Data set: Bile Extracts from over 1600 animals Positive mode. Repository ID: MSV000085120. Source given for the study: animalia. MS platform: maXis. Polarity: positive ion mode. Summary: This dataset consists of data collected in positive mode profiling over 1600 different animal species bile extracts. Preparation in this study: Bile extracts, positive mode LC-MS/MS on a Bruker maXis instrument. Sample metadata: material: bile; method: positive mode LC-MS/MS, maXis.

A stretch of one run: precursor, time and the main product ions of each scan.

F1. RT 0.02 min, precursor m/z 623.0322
540.006|100 623.032|96 477.988|36 558.017|34 393.970|23 475.992|21 455.988|17 415.971|15 413.975|14 331.956|13 541.008|12 351.956|8 289.942|6 457.982|5 290.924|5 559.020|5 287.947|5 478.982|4

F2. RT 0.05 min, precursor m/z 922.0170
922.008|100 301.154|3 297.929|3 622.021|3 789.987|2 789.774|2

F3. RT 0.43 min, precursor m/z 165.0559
103.056|100 120.083|78 121.084|11 104.062|9 123.055|8 135.070|7 102.046|7 103.081|6 99.076|6 132.027|6 105.059|5 125.076|5 124.055|5 123.078|5

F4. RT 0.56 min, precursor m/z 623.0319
540.006|100 623.031|99 477.987|41 558.019|39 475.992|29 393.970|25 455.984|18 413.972|17 415.973|14 541.009|14 351.959|12 331.950|10 333.947|7 289.940|7 373.961|7 457.977|6 353.960|5 395.972|5

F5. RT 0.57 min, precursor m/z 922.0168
922.021|100 175.111|9 378.097|6 249.992|6 304.148|6 699.089|6 685.962|5

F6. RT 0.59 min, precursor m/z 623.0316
540.005|100 623.032|89 477.985|39 558.019|28 393.971|26 475.996|25 331.955|19 455.985|19 413.975|17 415.973|16 351.960|11 289.943|11 540.996|11 457.984|8 333.949|7 539.906|6 478.984|6 290.925|6

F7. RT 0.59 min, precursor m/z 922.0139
922.023|100 681.992|7 790.964|7 677.996|6

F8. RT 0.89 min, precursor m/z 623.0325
540.006|100 623.031|95 477.991|42 558.018|38 455.988|24 475.994|24 393.969|21 415.971|17 541.008|14 413.973|14 331.955|13 289.943|9 351.960|9 457.979|6 290.932|6 353.957|5 287.946|5 352.948|5

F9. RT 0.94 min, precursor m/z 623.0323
540.007|100 623.033|94 477.991|39 558.016|36 475.995|22 455.986|21 393.970|21 413.976|15 415.972|14 331.954|13 541.007|12 351.960|9 457.987|8 289.942|7 478.981|6 287.947|5 395.969|5 290.929|5

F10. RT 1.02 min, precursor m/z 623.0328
540.007|100 623.032|88 477.987|36 558.017|33 393.970|25 455.988|21 475.991|18 415.972|15 413.974|14 331.955|12 541.011|11 351.959|8 289.946|8 457.981|8 287.949|5 290.928|5 329.959|5 478.989|5

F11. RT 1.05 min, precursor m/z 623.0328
540.006|100 623.033|88 477.989|38 558.018|34 393.972|25 475.994|25 455.987|19 331.953|16 413.974|15 415.973|15 541.013|10 351.960|9 457.987|8 289.944|7 373.965|5 291.940|5 478.993|5 333.950|5

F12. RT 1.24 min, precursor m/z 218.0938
144.082|100 218.091|29 133.057|25 145.080|20 148.075|15 203.071|12 107.050|9 143.072|8 190.104|7 131.053|6 144.034|6 146.094|4 128.059|4 103.061|4 187.057|4

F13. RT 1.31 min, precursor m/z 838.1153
622.028|100 218.093|65 217.098|30 144.083|21 623.033|15 219.095|12 218.056|6 622.980|5 167.061|4 249.113|4 138.057|3

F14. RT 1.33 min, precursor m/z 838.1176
622.030|100 218.091|57 217.098|29 144.081|27 621.917|11 623.036|10 219.100|10 217.069|9 145.086|6 477.979|5 558.023|5 621.688|4

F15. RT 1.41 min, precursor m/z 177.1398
177.141|100 149.112|16 135.091|11

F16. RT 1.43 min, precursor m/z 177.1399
177.138|100 149.102|14 135.092|11 162.123|6 150.110|5 123.080|4

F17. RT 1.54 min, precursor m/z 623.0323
540.006|100 623.031|88 477.990|40 558.016|32 393.971|25 475.997|24 455.988|18 415.973|17 413.974|16 541.010|11 331.955|10 351.960|10 289.943|9 353.956|6 457.981|5 478.984|5 373.966|5 287.945|5

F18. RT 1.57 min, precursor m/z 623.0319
540.007|100 623.031|83 477.989|40 558.016|32 475.997|23 393.971|21 455.986|19 415.972|16 413.976|14 541.012|13 331.951|11 351.961|10 457.982|7 290.924|6 478.985|5 559.018|5 329.959|5 289.948|5

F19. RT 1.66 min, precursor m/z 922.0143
922.015|100 677.919|3 789.983|3 682.897|3

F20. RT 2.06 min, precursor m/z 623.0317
540.005|100 623.031|85 477.990|39 558.017|29 475.992|21 393.970|20 455.985|18 413.977|17 415.972|14 331.951|12 541.010|9 351.961|8 457.987|7 289.943|7 287.947|6 478.973|5 329.958|5 395.964|5

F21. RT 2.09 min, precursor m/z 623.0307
540.007|100 623.032|96 477.991|39 558.015|36 475.994|23 393.970|23 455.989|21 415.972|16 413.975|15 351.963|11 331.954|11 541.004|11 289.945|8 291.937|7 478.994|6 125.994|6 287.950|6 457.983|6

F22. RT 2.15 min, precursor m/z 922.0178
922.011|100 789.996|6 429.079|3

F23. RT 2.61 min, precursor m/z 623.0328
540.006|100 623.031|86 477.987|41 558.015|35 475.991|26 455.986|21 393.968|20 415.969|14 541.007|14 331.956|14 413.978|14 539.927|10 289.943|9 351.958|9 457.986|7 478.986|6 287.949|6 373.967|6

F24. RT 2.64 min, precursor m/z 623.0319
540.006|100 623.031|79 477.986|37 558.018|29 455.986|20 475.992|20 393.969|18 415.974|15 413.981|15 541.014|11 331.954|10 289.941|8 351.963|6 478.985|6 291.941|5 457.983|5 125.992|4 329.958|4

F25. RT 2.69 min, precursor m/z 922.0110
922.009|100 301.070|61 302.074|10 303.063|8 301.012|7 677.973|5 789.958|5 789.994|4 302.043|4 373.198|4 279.093|4 161.050|4 304.073|3 343.090|3 302.185|3

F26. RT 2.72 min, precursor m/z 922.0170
922.018|100 301.070|62 302.070|6 769.152|4 621.191|4 644.035|4 676.744|4 627.133|3 626.230|3

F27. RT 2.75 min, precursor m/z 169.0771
169.077|100 115.059|12 142.066|11 126.051|6

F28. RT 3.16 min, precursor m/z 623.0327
540.007|100 623.031|85 477.991|37 558.016|34 393.969|25 475.993|20 455.985|18 413.975|15 415.973|13 331.953|12 541.010|10 351.956|10 289.944|9 457.986|8 353.958|7 333.947|6 373.967|6 478.988|5

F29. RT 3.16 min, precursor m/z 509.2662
491.253|100 366.242|89 509.261|65 492.265|36 367.255|20 493.256|17 384.247|14 366.175|11 335.102|7 507.266|6 331.129|6 492.181|6 383.248|6 368.222|5 384.198|5 224.089|5 377.001|5 339.130|5

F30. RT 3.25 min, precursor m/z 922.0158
922.015|100 301.135|5 627.447|3 715.016|3 572.010|3 790.015|3 869.536|3 110.075|3 136.068|3 723.586|3 159.090|3 209.090|3 542.469|3 874.433|3 566.556|3 882.395|3 452.493|2 506.062|2

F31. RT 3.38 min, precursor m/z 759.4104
362.169|100 245.095|26 265.117|23 363.175|22 362.092|16 199.181|13 298.177|11 398.245|9 759.403|8 533.310|8 344.163|8 364.173|8 632.299|8 622.040|7 227.175|7 302.102|7 299.060|7 427.183|7

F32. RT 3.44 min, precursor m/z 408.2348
151.074|100 137.063|43 189.092|30 402.235|29 203.109|27 230.113|24 188.083|21 157.135|20 339.217|16 234.141|15 169.099|14 325.141|11 152.077|11 293.123|11 247.100|10 343.140|10 256.129|10 294.129|9

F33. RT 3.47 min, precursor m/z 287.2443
100.078|100 171.156|55 175.119|16 112.115|13 287.242|11 106.065|8 147.116|8 127.027|7 268.108|7 129.101|7 147.049|7 233.077|7 136.082|7 200.003|7 144.935|6 187.078|6 256.042|6 224.086|6

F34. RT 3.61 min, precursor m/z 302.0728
143.120|100 144.122|13 151.074|11 286.179|7 132.102|7 137.063|6 171.106|6 300.191|6 159.018|6 185.107|5 180.054|5 150.106|4 214.115|4 189.011|4 189.122|4 198.134|4 265.164|4 155.120|4

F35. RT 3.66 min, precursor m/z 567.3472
567.345|100 550.214|14 565.264|11 530.210|8 325.062|7 506.205|7 387.194|7 273.082|7 136.080|7 223.076|6 550.350|6 549.205|6 549.322|6 213.164|6 488.217|6 187.121|6 405.188|6 109.108|5

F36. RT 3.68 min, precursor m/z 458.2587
199.181|100 437.247|29 175.118|23 454.279|22 227.175|18 426.249|16 181.095|15 455.276|14 183.116|14 200.175|14 285.154|14 257.161|13 274.166|9 228.179|9 437.198|8 171.116|8 269.123|8 284.198|8

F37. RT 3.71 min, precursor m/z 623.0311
540.006|100 623.032|97 477.990|45 558.016|36 393.969|30 455.990|25 475.990|19 413.974|16 541.005|13 331.954|12 415.973|12 351.960|11 289.943|7 457.975|7 373.962|6 311.949|6 478.992|6 269.938|6

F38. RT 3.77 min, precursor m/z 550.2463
407.219|100 532.233|53 408.223|30 425.235|27 533.241|23 534.235|12 258.037|9 148.008|8 426.240|8 409.229|8 310.079|6 309.071|6 130.090|6 514.229|5 548.181|5 157.102|5 458.242|5 425.168|5

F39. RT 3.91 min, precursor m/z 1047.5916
478.260|100 496.270|42 479.268|39 460.254|32 480.274|23 497.277|15 514.282|11 462.262|11 335.238|10 461.249|9 512.266|7 498.275|5 532.297|5 494.247|5 518.256|4 481.273|4 516.294|3 500.226|3

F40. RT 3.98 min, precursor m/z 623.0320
623.031|100 540.007|96 477.989|38 558.018|31 393.971|22 475.994|22 455.986|19 413.977|15 415.972|14 541.005|12 331.955|11 289.944|7 351.960|7 559.019|5 353.956|5 457.985|5 478.989|4 290.926|4

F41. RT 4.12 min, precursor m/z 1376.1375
498.288|100 480.277|77 516.300|68 462.270|57 499.293|44 517.306|28 995.579|20 481.276|20 520.276|19 463.271|15 500.287|14 996.584|13 521.259|11 1014.587|10 549.309|10 482.280|10 337.262|9 1013.557|8

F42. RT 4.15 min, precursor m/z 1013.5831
462.265|100 464.280|86 480.276|58 465.284|28 463.269|27 516.297|19 522.282|18 482.289|17 498.287|17 481.279|15 520.270|14 466.286|8 337.250|7 504.277|6 483.293|6 499.290|6 523.283|5 521.270|5

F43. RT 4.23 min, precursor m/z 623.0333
540.005|100 623.031|97 477.988|39 558.016|30 393.969|20 475.992|20 455.986|19 415.973|13 331.952|13 413.975|12 541.010|12 351.959|8 290.924|5 289.944|5 353.954|5 457.983|5 478.982|5 395.967|4

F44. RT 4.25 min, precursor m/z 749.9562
464.281|100 465.285|30 482.291|11 466.282|9 339.268|4 483.293|4

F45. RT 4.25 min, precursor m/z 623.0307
623.030|100 540.006|91 477.990|37 558.017|34 455.988|21 475.994|21 393.969|20 413.974|13 415.973|12 541.012|12 331.951|11 351.960|9 289.943|7 457.986|6 373.967|5 478.986|5 559.022|5 353.954|5

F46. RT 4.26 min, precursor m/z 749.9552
464.281|100 465.285|29 482.293|12 466.283|8 483.295|4 339.266|3

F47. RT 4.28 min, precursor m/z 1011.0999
464.281|100 522.285|75 482.293|44 465.284|31 516.296|28 523.289|24 480.276|20 462.269|17 500.303|14 483.296|14 466.284|10 999.608|9 498.286|9 524.286|8 517.303|8 504.276|7 501.305|6 1000.605|6

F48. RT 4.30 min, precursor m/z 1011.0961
464.281|100 522.285|76 482.291|47 465.285|33 523.288|22 516.294|21 500.303|16 480.276|15 483.294|13 462.266|11 466.284|10 999.608|9 498.287|8 504.271|7 524.283|6 1000.592|6 517.298|6 501.308|5

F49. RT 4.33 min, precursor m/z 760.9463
464.281|100 522.286|58 465.285|26 486.263|25 504.274|23 523.289|19 482.292|18 466.286|8 505.275|7 487.267|7 148.006|5 524.283|4 483.292|3 500.307|3 462.268|3

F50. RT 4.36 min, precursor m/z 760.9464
464.281|100 522.285|37 465.284|25 504.275|17 486.265|15 482.292|13 523.289|12 466.279|7 487.268|4 524.284|4 505.276|4

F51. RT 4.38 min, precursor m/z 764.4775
464.281|100 465.285|32 486.264|24 504.275|15 522.284|12 487.265|11 339.268|10 466.280|9 148.006|9 523.289|7 505.276|6 201.165|5 208.064|5 482.293|4 215.180|4 126.024|4 321.256|4

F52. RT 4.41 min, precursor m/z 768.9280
464.281|100 465.283|37 522.289|15 466.284|12 482.287|8 504.272|7 339.268|6 502.216|5 483.291|4 486.258|4 467.290|4 126.024|4 302.141|4 208.061|3 201.169|3 500.297|3

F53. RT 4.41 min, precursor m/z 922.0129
922.008|100 464.283|18 790.000|4 465.290|4 208.071|2 482.290|2 565.981|2 258.185|2 545.949|2 424.227|2 325.725|2 677.937|2 389.268|2

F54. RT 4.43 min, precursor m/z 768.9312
464.281|100 465.285|33 522.289|19 466.280|13 502.232|9 482.293|9 504.280|7 486.260|7 339.266|6 523.293|4 208.064|3 288.127|3 201.159|3

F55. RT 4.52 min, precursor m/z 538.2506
538.250|100 520.250|16 148.005|6 502.207|5 521.237|5 502.251|3 123.054|3 536.258|3 269.190|3 503.278|2 170.102|2 502.157|2 490.228|2 124.044|2 522.232|2 150.020|2 210.109|2 133.087|2

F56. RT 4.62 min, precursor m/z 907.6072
354.276|100 464.280|99 372.288|89 390.299|27 465.287|27 355.280|25 373.291|21 337.250|19 482.293|11 466.285|10 408.308|5 391.298|5 338.245|4 319.244|4 356.282|4 500.293|3 201.168|3

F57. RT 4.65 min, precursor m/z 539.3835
123.057|100 253.196|73 520.237|68 539.382|62 502.226|35 521.246|31 271.197|24 381.318|22 363.298|14 147.999|13 159.116|12 215.178|12 145.104|11 382.303|11 255.201|10 267.208|10 119.088|9 503.235|9

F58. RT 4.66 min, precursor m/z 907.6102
464.281|100 354.278|45 372.286|35 465.280|18 355.272|15 390.307|12 373.301|12 482.294|11 466.281|8 464.211|6 337.250|5 372.198|5 464.166|4 175.146|4 355.233|4 338.247|4 339.269|3 356.279|3

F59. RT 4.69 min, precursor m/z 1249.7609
464.282|100 482.293|81 999.602|58 500.303|44 1000.609|37 465.286|30 483.295|27 1001.620|21 501.304|13 466.280|9 484.297|7 981.595|7 502.306|7 1002.633|7 522.290|4 482.177|4 999.414|4 464.178|4

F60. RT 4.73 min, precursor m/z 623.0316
540.004|100 623.032|93 477.989|37 558.016|34 475.995|24 393.970|23 455.986|22 331.954|15 415.976|15 413.974|14 541.011|13 351.959|9 289.944|8 457.981|7 329.956|6 290.929|5 269.936|5 395.966|5

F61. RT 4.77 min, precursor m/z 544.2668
544.268|100 542.244|6 541.368|5 253.199|5 254.188|4 213.159|4 526.234|4 126.020|3 272.210|3 124.036|3 365.289|3 215.164|3 227.181|3 339.226|3 379.304|3 365.250|3 431.323|2 121.109|2

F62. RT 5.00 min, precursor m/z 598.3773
162.024|100 180.031|15 138.024|13 120.014|12 255.213|12 383.325|11 130.051|10 163.027|5 120.996|4 253.199|4 213.165|4 215.177|4 254.203|3 164.021|3 161.134|3 187.151|3 580.329|3 147.119|3

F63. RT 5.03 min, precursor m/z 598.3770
162.024|100 383.326|22 180.035|17 120.014|15 130.051|15 121.000|14 138.024|12 384.334|9 560.284|8 255.213|8 580.366|7 213.166|7 159.121|7 189.163|6 201.168|6 559.276|6 253.193|6 164.023|6

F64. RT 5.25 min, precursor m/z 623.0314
540.006|100 623.034|96 477.989|35 558.018|30 393.969|25 475.992|22 455.987|19 413.977|17 415.972|14 331.957|11 541.009|10 351.963|9 289.944|9 478.984|7 457.975|7 353.953|6 395.970|5 559.015|5

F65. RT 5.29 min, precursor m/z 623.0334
540.006|100 623.033|94 558.016|38 477.989|36 393.971|23 455.983|21 475.993|19 413.972|14 415.971|14 331.956|14 541.013|12 351.959|10 289.944|8 333.947|6 457.986|6 269.941|5 352.950|5 373.964|4

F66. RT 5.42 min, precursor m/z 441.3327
441.333|100 439.351|8 159.116|7 171.119|6 110.074|6 365.315|6 425.343|5 218.196|4 199.086|4 255.211|4 279.218|4 143.068|4 163.151|4 276.147|4 211.151|4 119.090|4 134.103|3 135.115|3

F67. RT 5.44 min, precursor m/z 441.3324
441.331|100 201.154|6 123.121|5 217.190|4 439.318|4 439.201|4 109.076|4 438.306|4 146.141|4 95.077|3 346.177|3 127.080|3

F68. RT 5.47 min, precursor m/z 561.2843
142.940|100 148.006|26 528.310|21 441.332|21 561.284|17 506.327|16 160.955|7 526.294|7 506.270|6 201.162|6 215.179|6 442.328|4 559.260|4 255.205|4 107.089|4 243.214|3 507.313|3 163.147|3

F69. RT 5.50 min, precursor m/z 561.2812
142.940|100 561.280|35 441.332|18 148.003|13 528.302|9 506.333|8 442.340|6 160.955|5 144.933|4 145.106|4 255.212|4 365.317|4 202.170|4 526.294|4 201.169|4 459.341|4 527.305|4 142.906|3

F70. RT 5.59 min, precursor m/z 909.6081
516.307|100 517.306|37 383.331|35 457.235|29 401.338|28 104.110|27 463.278|26 365.318|17 458.238|14 481.286|13 464.279|12 357.273|12 384.334|11 516.225|9 482.301|8 465.289|8 402.349|7 462.245|6

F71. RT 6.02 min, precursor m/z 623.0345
540.007|100 623.032|89 477.987|36 558.016|28 475.992|20 393.971|18 415.971|17 455.990|15 331.953|12 541.005|12 413.980|12 457.985|10 287.946|7 351.957|7 125.994|6 247.936|6 478.982|5 289.947|5

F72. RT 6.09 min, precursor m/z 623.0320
540.004|100 623.031|94 477.989|36 475.991|34 558.021|34 393.970|25 455.990|24 415.973|18 331.955|15 541.011|12 289.944|11 413.977|11 351.957|11 559.021|9 290.932|8 184.072|6 333.952|6 287.950|5

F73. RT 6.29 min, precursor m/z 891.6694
184.075|100 457.327|47 546.354|47 487.278|25 524.372|18 458.329|17 475.337|15 547.356|14 488.287|11 341.306|9 146.981|8 185.082|8 459.336|7 342.313|7 525.375|6 476.345|5 186.077|3 147.985|3

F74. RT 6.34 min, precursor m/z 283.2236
190.963|100 228.975|42 172.953|35 136.932|17 149.024|16 194.960|12 192.951|10 151.037|9 154.944|8 213.980|8 208.954|8 246.996|6 215.995|5 184.073|5 250.986|5 125.000|5 210.965|4 212.954|4
